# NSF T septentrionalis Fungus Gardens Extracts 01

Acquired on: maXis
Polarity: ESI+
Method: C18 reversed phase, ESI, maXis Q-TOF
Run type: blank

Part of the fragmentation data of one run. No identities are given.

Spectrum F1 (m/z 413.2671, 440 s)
213.0161 8
292.9796 5
319.2129 7
340.2297 6
352.9814 8
353.2243 10
369.1651 11
375.8371 6
413.2657 100

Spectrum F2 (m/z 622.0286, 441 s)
274.9272 11
340.0974 21
415.9752 20
417.8889 16
472.3599 12
477.1657 8
479.8738 13
540.0074 19
541.0245 8
558.0090 15
572.7286 11
578.2534 9
619.4404 9
622.0304 100

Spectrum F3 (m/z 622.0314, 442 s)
241.1123 74
318.1999 52
331.9464 59
337.1048 55
345.2020 65
349.2875 67
384.1841 70
396.9571 79
417.1552 52
425.9283 60
445.9301 57
475.9814 49
540.0051 100
545.0102 73

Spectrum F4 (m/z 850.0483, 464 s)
274.9704 8
307.1609 6
355.2921 6
512.7874 6
576.5132 7
591.1520 8
639.0035 9
675.9781 6
698.0555 9
807.9979 100
808.9922 19
810.0086 6
829.0349 11
833.8767 9

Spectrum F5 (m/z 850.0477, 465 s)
312.2353 9
377.0472 11
423.9899 8
440.9416 6
475.0696 6
605.4423 7
609.8575 6
707.8721 6
710.1526 6
808.0024 100
809.0031 18
815.4810 6
846.4673 6
848.4139 5

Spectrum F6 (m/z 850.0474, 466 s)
198.9757 8
321.1678 8
480.9166 10
537.4956 8
548.3726 7
622.9557 8
666.8728 8
710.1721 8
758.5750 9
766.2849 11
779.0767 9
807.9998 100
809.0002 49
810.0121 8

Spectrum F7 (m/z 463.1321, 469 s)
207.0356 23
223.0718 20
225.0430 100
226.0450 35
227.0215 18
266.9948 20
268.9772 13
272.9578 14
281.0534 31
283.0414 15
285.0062 23
299.0645 43
300.0638 26
355.0738 14

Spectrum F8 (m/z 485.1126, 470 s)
207.0307 8
223.0627 27
224.0617 14
225.0598 20
226.0450 18
227.0428 31
282.0621 9
283.0503 17
288.0114 9
299.0786 11
300.0655 22
301.0591 55
302.0586 12
485.1147 100

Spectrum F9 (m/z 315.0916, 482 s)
225.0403 53
226.0441 32
248.9948 35
265.0252 31
266.9990 81
267.9980 37
268.9775 35
281.0507 46
282.0547 25
283.0317 100
284.0325 39
299.0613 35
300.0649 47
301.0616 32

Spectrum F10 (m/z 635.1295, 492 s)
211.9879 14
217.1013 11
225.0433 17
236.9592 14
301.0546 12
346.0944 11
356.0713 14
357.0635 35
358.1110 13
380.6899 10
408.1457 16
468.3391 11
489.0163 11
635.1379 100

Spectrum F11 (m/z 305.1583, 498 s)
190.8552 13
191.0265 5
239.1101 10
263.2061 15
277.0236 5
305.1566 100

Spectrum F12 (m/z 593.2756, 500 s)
189.0130 9
257.9466 6
301.8763 7
327.1837 8
367.1772 11
386.0965 15
447.2065 11
454.7604 11
477.3953 9
495.8722 12
505.2241 8
515.3823 8
533.2534 22
593.2813 100

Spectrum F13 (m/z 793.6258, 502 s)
178.1218 13
195.0024 20
222.1829 19
236.1616 47
250.1752 100
251.1879 17
267.1797 23
341.0254 17
362.2982 24
406.2817 16
408.3029 32
579.8140 14
639.1049 17
773.4788 17

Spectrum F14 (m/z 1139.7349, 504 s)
313.2734 18
325.2760 16
549.4915 26
563.4976 100
564.4659 19
575.5067 26
577.5118 19
603.5200 14
610.3192 18
636.2416 18
958.0829 19
961.5005 22
1029.6116 18
1137.1606 14

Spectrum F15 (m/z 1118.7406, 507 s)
234.9712 19
314.2751 17
326.2600 16
480.9865 13
574.2255 14
595.1919 13
694.6606 20
695.6777 21
696.6497 100
697.6641 17
722.4819 14
768.4557 15
990.7934 15
1042.5641 13

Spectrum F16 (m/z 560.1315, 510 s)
226.0494 12
227.0401 9
266.9992 14
268.9947 12
285.0139 8
285.0304 9
286.0168 8
288.0028 12
301.0641 31
302.0583 13
303.0640 10
356.0720 13
357.0717 18
560.1352 100

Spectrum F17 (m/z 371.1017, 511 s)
250.9720 11
267.0020 40
268.9767 49
281.0529 21
283.0290 17
283.0566 10
285.0103 100
286.0099 27
287.0064 16
299.0603 38
300.0595 14
301.0551 12
303.0210 22
304.0187 9

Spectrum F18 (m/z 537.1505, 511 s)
223.0667 31
225.0431 64
227.0356 12
266.9978 20
268.9781 13
285.0086 66
286.0108 17
287.0028 15
299.0623 66
300.0645 13
303.0215 16
355.0711 100
356.0698 29
357.0665 21

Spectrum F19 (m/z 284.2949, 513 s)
282.0515 6
284.2938 100

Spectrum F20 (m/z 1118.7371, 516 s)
283.0120 14
313.2688 15
537.4969 14
537.7657 12
573.1502 13
694.6735 15
695.6729 23
696.6591 100
697.6465 56
756.5486 15
946.3054 14
1066.7181 12
1069.1321 15
1072.1061 15

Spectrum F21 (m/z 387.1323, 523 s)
225.0431 14
228.0198 14
265.0135 17
268.9815 13
281.0518 27
282.0446 19
285.0017 12
298.2577 12
299.0636 100
300.0600 25
301.0623 39
302.0520 13
341.1910 11
371.0869 13

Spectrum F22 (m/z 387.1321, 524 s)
203.0566 11
227.1722 11
248.9973 9
252.9651 10
262.0808 8
266.9941 16
269.0783 12
281.0519 43
282.0540 19
283.0291 36
284.0290 16
299.0592 100
300.0651 27
384.3225 10

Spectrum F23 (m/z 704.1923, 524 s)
223.0652 90
281.0501 28
285.0193 20
286.0063 18
299.0594 74
303.0132 23
350.2705 18
355.0706 100
356.0708 31
357.0763 31
359.0237 25
429.0909 55
430.0923 18
563.5007 21

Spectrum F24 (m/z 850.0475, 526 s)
181.2191 10
209.1256 10
240.1494 9
291.0945 14
318.9531 10
321.0753 9
355.0771 9
385.2273 11
513.2850 8
538.4606 10
731.4750 10
807.9952 100
809.0052 31
841.0961 8

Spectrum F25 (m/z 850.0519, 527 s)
184.0722 19
362.0348 10
417.0945 11
474.1544 10
478.3181 11
516.8820 10
611.3408 12
645.4407 10
808.0040 100
808.9991 22
810.0127 15
818.2179 12
823.0259 11
848.0734 15

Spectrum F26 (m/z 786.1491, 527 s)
184.0760 100
317.1461 15
355.0727 24
417.0589 19
425.2084 21
429.9088 22
491.1654 18
517.0220 18
524.3588 17
544.0964 21
594.5596 16
668.6749 17
769.4092 16
786.1509 37

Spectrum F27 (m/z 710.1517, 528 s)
226.0654 14
228.0349 13
253.1890 22
267.0034 13
271.9971 15
287.0172 14
300.0663 14
301.1724 13
326.8635 13
346.2271 18
397.3793 18
533.4828 15
642.4515 19
710.1486 100

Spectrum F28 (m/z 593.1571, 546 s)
239.0930 100
239.1477 19
267.0005 41
268.9916 35
270.0077 22
281.0493 22
285.0109 100
286.0105 25
287.0156 33
299.0642 69
341.9807 19
355.0669 83
418.9998 24
419.9993 35

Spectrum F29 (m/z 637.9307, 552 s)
204.1334 13
212.1526 11
251.8479 10
261.1629 10
300.2846 14
311.2545 13
344.9603 14
363.9876 10
431.3132 12
469.3243 11
522.3647 10
579.2053 9
635.1490 100
636.1552 29

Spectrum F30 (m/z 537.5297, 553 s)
196.1385 10
208.2033 10
254.2560 18
255.9393 12
276.8273 9
281.2943 14
282.2796 100
283.2814 56
299.3105 22
300.3091 9
301.0421 10
342.2047 11
349.3134 14
462.2651 16

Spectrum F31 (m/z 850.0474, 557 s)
174.9992 8
228.2022 7
283.0381 7
284.8176 9
334.0974 8
341.0138 8
355.0702 15
465.1951 8
479.8540 9
515.3593 8
575.5033 15
730.4649 9
807.9990 100
809.0146 18

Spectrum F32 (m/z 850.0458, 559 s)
299.0619 11
341.1988 10
355.9292 12
377.2987 11
410.1648 10
415.0487 13
443.2117 13
458.1441 12
477.3781 13
650.1578 10
666.4731 13
770.2910 11
791.0160 11
808.0099 100

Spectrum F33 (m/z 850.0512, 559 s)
302.8033 9
349.2727 8
371.1024 12
415.0457 15
427.2027 9
543.9647 8
545.2887 8
575.5284 9
623.4909 10
654.4747 8
808.0076 100
808.9989 20
809.0592 9
847.9705 9

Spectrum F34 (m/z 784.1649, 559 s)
184.0717 100
220.8856 18
287.0031 17
287.1590 24
300.0745 18
355.0656 28
356.0611 24
358.0755 18
369.3429 21
374.0853 21
380.3154 20
393.2962 33
593.5670 19
784.1644 63

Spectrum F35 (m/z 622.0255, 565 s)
256.0905 18
268.2659 16
275.9404 18
282.0793 16
299.0306 18
314.2727 14
351.9657 16
354.9771 19
392.3281 14
453.8947 13
475.9911 18
539.9974 17
619.4135 13
622.0297 100

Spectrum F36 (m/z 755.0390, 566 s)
180.8737 70
191.1771 80
229.1923 93
233.1723 78
274.0594 95
288.0703 78
378.8527 92
400.8649 79
409.3837 100
466.1075 71
559.5399 70
601.9592 76
612.9813 71
619.8107 92

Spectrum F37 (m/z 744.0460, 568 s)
195.1181 46
215.1487 54
365.0755 42
369.7774 46
484.8378 47
489.8388 45
498.2556 57
578.8832 40
589.5153 44
601.5045 47
603.5291 44
605.5563 100
720.4940 45
741.5397 41

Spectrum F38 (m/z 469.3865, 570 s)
214.0986 14
217.0787 11
221.0184 14
256.1394 7
282.0888 9
343.1915 11
348.3162 5
435.2774 4
435.8376 9
466.3255 8
467.3629 6
469.3833 100

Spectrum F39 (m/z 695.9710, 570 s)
197.1079 34
217.1949 50
263.2338 32
293.0916 37
319.2175 33
397.3877 36
405.3464 44
480.7235 34
523.4659 36
576.5038 33
596.4211 37
597.4798 71
693.6321 100
694.1298 53

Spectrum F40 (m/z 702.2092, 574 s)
223.0669 45
225.0439 18
226.0383 19
281.0494 15
285.0074 39
299.0644 55
301.0580 21
355.0693 100
356.0732 39
357.0739 47
359.0284 60
360.0333 20
374.0931 16
429.0900 36

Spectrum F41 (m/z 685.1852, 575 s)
223.0639 27
225.0438 22
281.0504 11
285.0095 32
299.0594 31
300.0649 11
341.0172 23
355.0686 83
356.0681 27
357.0688 15
359.0291 100
360.0307 21
361.0266 15
429.0904 12

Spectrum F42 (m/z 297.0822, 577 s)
195.9593 43
214.1118 24
225.0452 36
231.1418 23
243.1533 27
254.2837 30
267.0000 26
281.0550 42
282.0430 32
282.1672 27
283.0328 100
283.0739 21
284.0357 28
285.0336 35

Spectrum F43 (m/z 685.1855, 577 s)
223.0628 32
240.0945 14
281.0501 15
285.0124 29
286.0095 18
299.0615 40
341.0147 60
355.0694 61
356.0678 41
359.0286 100
360.0344 22
361.0222 22
373.0806 17
429.0904 21

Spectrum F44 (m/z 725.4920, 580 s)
203.1212 100
204.1395 53
261.1782 48
319.2058 56
319.2815 66
359.0187 57
474.2978 44
508.5864 52
540.8810 61
574.3708 42
595.1335 44
603.5461 66
627.4438 47
664.1476 45

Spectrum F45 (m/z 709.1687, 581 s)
223.0707 8
240.2411 7
253.1327 6
283.0477 6
297.1298 6
300.2935 8
301.0676 6
303.1576 6
357.0686 13
359.0667 8
423.3667 10
707.1658 100
707.6194 6
709.1695 40

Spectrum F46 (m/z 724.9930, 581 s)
229.1946 70
239.0792 68
260.1159 100
305.1941 74
337.1048 90
340.3203 74
418.2733 88
424.7314 63
467.3734 69
557.9046 85
610.9995 60
721.4698 71
721.5430 60
723.4888 78

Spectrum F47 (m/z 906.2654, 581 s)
221.0836 31
239.0918 23
281.0485 26
299.0597 23
314.1098 19
355.0771 100
416.0315 17
429.0938 52
430.0881 26
432.0897 20
441.3215 18
443.3096 18
734.6064 17
768.3599 21

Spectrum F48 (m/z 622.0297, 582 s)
244.8469 13
249.0796 13
252.1848 15
263.0596 27
296.9527 14
300.2891 9
333.9478 17
368.3851 10
413.9672 10
540.0020 16
559.0163 10
619.5510 10
620.4644 10
622.0293 100

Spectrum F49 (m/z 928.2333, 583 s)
281.0505 41
299.0656 30
341.0204 36
355.0680 100
356.0834 70
357.0634 59
359.0270 58
360.0358 39
415.0370 53
416.0402 36
429.0879 74
430.0889 33
924.0297 48
925.0155 46

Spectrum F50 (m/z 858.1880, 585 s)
223.0624 16
225.0449 18
229.0160 12
299.0602 13
300.0645 13
355.0712 30
356.0706 15
357.0756 24
359.0202 10
362.0394 14
430.0891 17
431.0892 16
441.3066 11
858.1851 100

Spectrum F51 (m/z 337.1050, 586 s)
174.1424 20
186.8818 20
195.0934 13
200.1981 22
228.2490 26
249.1240 15
255.0942 20
256.2625 100
322.8283 10
335.2242 22

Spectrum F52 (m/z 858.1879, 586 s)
191.0329 20
203.0300 16
225.0452 25
274.8353 19
300.0613 20
343.0168 17
355.0672 33
357.0646 48
430.0945 20
579.2252 15
645.9430 18
721.4504 18
799.5240 17
858.1860 100

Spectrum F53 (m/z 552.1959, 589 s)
223.0637 57
225.0444 55
226.0415 18
227.0308 24
281.0486 27
285.0106 28
299.0631 100
300.0633 39
301.0594 25
355.0706 67
356.0620 26
357.0749 17
359.0264 19
550.6275 19

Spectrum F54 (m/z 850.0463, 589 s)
255.2110 9
265.1414 14
299.0568 9
337.1067 10
355.0693 17
361.0124 11
373.0934 12
415.0390 10
421.2137 9
552.4370 8
706.4980 12
808.0016 100
809.0155 25
832.6442 12

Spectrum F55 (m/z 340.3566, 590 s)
186.1906 7
228.1095 4
233.2202 4
242.2549 7
252.1360 3
256.2637 24
257.2648 5
270.2818 2
277.0621 6
298.1622 3
310.2246 6
314.3476 4
338.3370 4
340.3548 100

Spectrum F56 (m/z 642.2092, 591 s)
223.0641 12
225.0426 12
237.0799 50
238.0837 9
267.9956 10
281.0514 18
285.0102 34
286.0067 9
299.0604 34
300.0611 13
355.0683 100
356.0718 13
359.0303 36
360.0262 12

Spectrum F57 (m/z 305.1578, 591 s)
217.8769 19
247.9180 10
258.1669 17
277.1754 6
293.9727 16
303.1787 14
305.1544 100

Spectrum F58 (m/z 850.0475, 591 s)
193.0217 10
268.9829 11
291.2910 11
298.0821 10
299.0601 16
326.2929 11
356.0913 13
359.0353 16
420.1252 10
429.0906 18
488.3465 10
520.0530 9
807.9949 100
808.9977 28

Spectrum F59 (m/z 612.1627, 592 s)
223.0642 50
225.0395 26
226.0408 25
267.0002 12
281.0520 26
285.0141 13
299.0606 100
300.0605 25
355.0699 51
356.0721 38
357.0719 24
359.0257 14
609.3438 15
610.3386 12

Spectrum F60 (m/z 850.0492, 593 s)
211.0937 10
238.0774 9
285.0150 13
297.2223 11
311.0986 10
355.0703 10
394.1623 9
453.2027 10
591.0455 9
705.4952 11
706.6292 9
808.0026 100
808.9995 47
832.0934 10

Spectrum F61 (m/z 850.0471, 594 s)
280.0672 7
283.0268 7
327.9707 11
355.0715 24
356.0634 8
359.0354 7
411.2466 7
575.5103 7
579.3495 7
705.4988 9
807.5924 7
808.0021 100
808.9944 12
819.2213 7

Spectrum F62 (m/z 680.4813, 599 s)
475.3035 7
495.2646 100
496.2675 31
551.3269 85
552.3286 45
553.3344 14
607.3951 63
608.3885 31
609.3948 7
663.4564 12
663.5139 9
664.4561 9
678.4783 7
680.4798 8

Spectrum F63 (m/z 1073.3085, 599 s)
299.0589 20
300.0547 15
342.0185 12
355.0689 100
356.0640 11
358.0685 13
359.0267 13
359.0637 11
361.0261 12
371.0998 50
429.0916 28
430.0927 13
431.0822 18
445.1147 15

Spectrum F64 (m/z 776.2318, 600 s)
223.0641 16
225.0428 12
281.0502 11
285.0090 17
299.0612 34
300.0599 12
341.0195 14
355.0696 100
356.0706 25
357.0686 18
359.0291 34
360.0300 9
371.0998 15
429.0888 17

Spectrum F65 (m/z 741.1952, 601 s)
225.0411 16
239.0967 29
281.0509 26
285.0108 13
299.0611 100
300.0645 25
341.0178 19
344.9780 21
355.0672 15
359.0275 61
360.0328 14
361.0289 9
415.0350 34
416.0393 10

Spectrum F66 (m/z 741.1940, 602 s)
225.0457 12
239.0936 21
281.0512 30
285.0091 14
299.0619 100
300.0646 25
301.0606 11
341.0166 27
344.9770 21
355.0689 15
359.0289 56
360.0304 20
361.0234 13
415.0370 33

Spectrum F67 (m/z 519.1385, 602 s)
218.1847 11
221.0833 18
228.9978 11
281.0523 39
282.0567 12
285.0037 17
299.0605 100
300.0632 42
326.9678 13
341.0279 10
344.9751 29
351.3173 10
359.0294 19
471.2612 11

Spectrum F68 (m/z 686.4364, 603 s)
286.0124 13
301.0573 11
349.0461 12
355.0681 17
359.0511 13
403.1845 13
507.3981 13
563.4960 22
575.5082 13
602.9313 15
621.9165 13
684.6426 13
684.6702 12
686.4366 100

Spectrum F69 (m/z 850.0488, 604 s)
187.1408 10
259.2231 11
281.0501 12
324.9984 10
341.0208 17
374.1091 12
380.3445 9
428.8075 13
560.3734 10
705.4947 26
753.5880 11
808.0010 100
809.0258 12
847.3803 9

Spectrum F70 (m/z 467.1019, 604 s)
226.0644 14
286.0038 15
299.0596 15
324.2285 18
325.9833 21
338.0464 16
338.1389 16
338.3923 21
343.0185 45
344.0347 24
360.0270 14
361.0224 26
362.0381 16
467.1057 100

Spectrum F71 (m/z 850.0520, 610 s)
225.0393 14
297.0887 15
299.0590 20
304.0116 11
355.0663 100
356.0739 35
357.0637 12
359.0274 17
361.0463 12
371.1017 26
373.1011 13
375.0841 13
715.4349 11
808.0012 99

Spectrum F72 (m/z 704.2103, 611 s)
223.0618 52
225.0429 33
281.0519 21
298.0794 18
299.0592 71
355.0702 100
356.0773 21
357.0729 21
359.0357 47
360.0206 20
429.0837 23
430.0974 18
563.5062 20
701.4910 16

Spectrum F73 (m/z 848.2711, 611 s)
211.0089 11
225.0395 17
281.0538 24
299.0596 32
300.0588 13
355.0703 67
356.0667 35
357.0667 38
359.0221 23
371.1081 28
418.0526 13
429.0916 16
808.0022 100
809.0128 17

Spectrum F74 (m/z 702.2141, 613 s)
218.1262 18
223.0655 34
281.2562 23
293.2087 20
299.0638 47
355.0691 100
359.0252 44
369.3640 19
429.0859 22
510.2400 19
515.3082 20
563.5074 26
589.5261 33
699.6227 24

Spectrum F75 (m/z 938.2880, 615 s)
237.0822 55
281.0526 11
285.0081 21
299.0623 22
355.0692 100
356.0734 12
357.0661 13
359.0282 34
371.0899 15
372.1139 20
373.2722 11
415.0374 14
429.0896 38
445.1256 15

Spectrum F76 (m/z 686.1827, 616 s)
223.0650 33
225.0434 37
281.0514 31
285.0079 46
299.0604 71
300.0647 18
301.0574 15
303.0255 13
341.0145 14
355.0701 100
356.0721 38
357.0710 15
359.0263 43
360.0258 15

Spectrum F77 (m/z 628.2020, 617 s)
223.0626 36
266.9993 13
268.9921 13
283.0511 13
285.0112 53
299.0583 52
301.0588 29
303.0136 12
304.0167 10
341.0163 13
355.0693 100
356.0696 41
359.0286 46
360.0264 20

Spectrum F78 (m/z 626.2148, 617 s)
223.0623 27
225.0430 44
227.0217 10
281.0494 14
285.0118 39
286.0092 9
299.0611 72
300.0621 24
341.0168 21
355.0702 100
356.0720 24
357.0697 23
359.0281 48
373.0818 9

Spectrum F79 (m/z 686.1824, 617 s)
223.0646 60
225.0466 43
227.0249 11
281.0504 25
283.0485 12
285.0109 34
297.0837 13
299.0619 85
300.0591 25
301.0600 12
355.0702 100
356.0675 38
359.0323 20
429.0868 29

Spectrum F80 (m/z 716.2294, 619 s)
223.0650 15
225.0455 17
237.0794 54
285.0105 30
299.0612 47
341.0182 21
355.0713 100
356.0701 36
357.0652 16
359.0272 60
361.0275 14
429.0903 21
430.0907 12
431.0915 12

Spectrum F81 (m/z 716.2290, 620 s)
223.0633 13
225.0433 12
237.0807 58
285.0099 36
299.0627 33
341.0197 17
355.0699 100
356.0700 41
357.0705 14
359.0285 68
360.0267 17
361.0255 16
371.1011 13
429.0909 27

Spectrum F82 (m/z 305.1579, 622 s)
186.1061 58
203.8579 42
220.8774 20
232.8556 45
233.8811 74
235.8935 64
249.1327 100
260.0136 51

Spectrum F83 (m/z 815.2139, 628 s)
225.0403 52
239.0972 59
281.0535 45
285.0100 43
299.0646 62
301.0587 29
341.0347 21
344.9730 41
355.0668 100
357.0717 38
359.0285 30
401.9914 21
415.0414 26
419.9932 22

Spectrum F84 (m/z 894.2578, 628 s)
223.0635 33
225.0421 21
281.0487 22
285.0091 21
299.0627 40
355.0709 100
356.0706 36
357.0695 28
359.0287 65
360.0266 24
371.0985 24
415.0326 18
429.0891 34
430.0899 21

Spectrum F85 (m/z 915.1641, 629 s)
224.0548 12
305.0261 18
343.1280 14
389.1659 16
462.9363 13
581.2747 11
584.5465 14
855.2042 86
856.2031 100
857.2076 90
857.2618 40
857.3379 14
858.1912 61
859.2031 26

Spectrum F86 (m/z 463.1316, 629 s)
171.1338 15
205.0180 13
225.0419 100
226.0468 17
227.0335 13
257.1874 15
267.9992 12
281.0535 34
284.0507 14
299.0589 84
300.0556 30
301.0579 14
307.2983 17
359.0205 13

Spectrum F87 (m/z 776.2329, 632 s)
223.0645 51
226.0338 12
299.0585 36
301.0523 13
355.0705 100
356.0692 42
359.0331 38
373.0885 20
429.0872 24
430.0868 17
430.1996 13
694.0029 13
755.5859 13
757.6164 13

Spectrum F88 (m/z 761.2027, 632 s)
225.0493 21
285.0033 29
299.0580 28
355.0721 100
356.0570 22
360.0220 19
371.0964 21
373.0860 30
416.0251 18
419.1554 16
429.0938 19
432.0942 17
743.0992 17
757.3465 17

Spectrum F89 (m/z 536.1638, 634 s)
223.0644 10
239.0959 9
281.0538 40
282.2802 23
283.0279 6
299.0618 100
300.0636 40
301.0644 16
326.9644 14
344.9774 16
345.9794 6
359.0291 14
360.0279 9
415.0346 18

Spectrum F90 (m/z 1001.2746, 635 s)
223.0658 15
281.0506 14
299.0605 42
355.0685 100
356.0721 40
357.0696 21
359.0312 13
360.0291 15
361.0265 15
371.1065 16
372.1108 12
373.0959 12
429.0868 27
431.0829 14

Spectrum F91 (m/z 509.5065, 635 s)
216.0523 8
253.2637 10
254.2498 100
255.2550 6
271.2772 8
280.1605 8
281.2933 12
282.2809 75
283.2827 14
287.1692 9
318.7884 8
369.1261 6
439.0197 6
462.1954 6
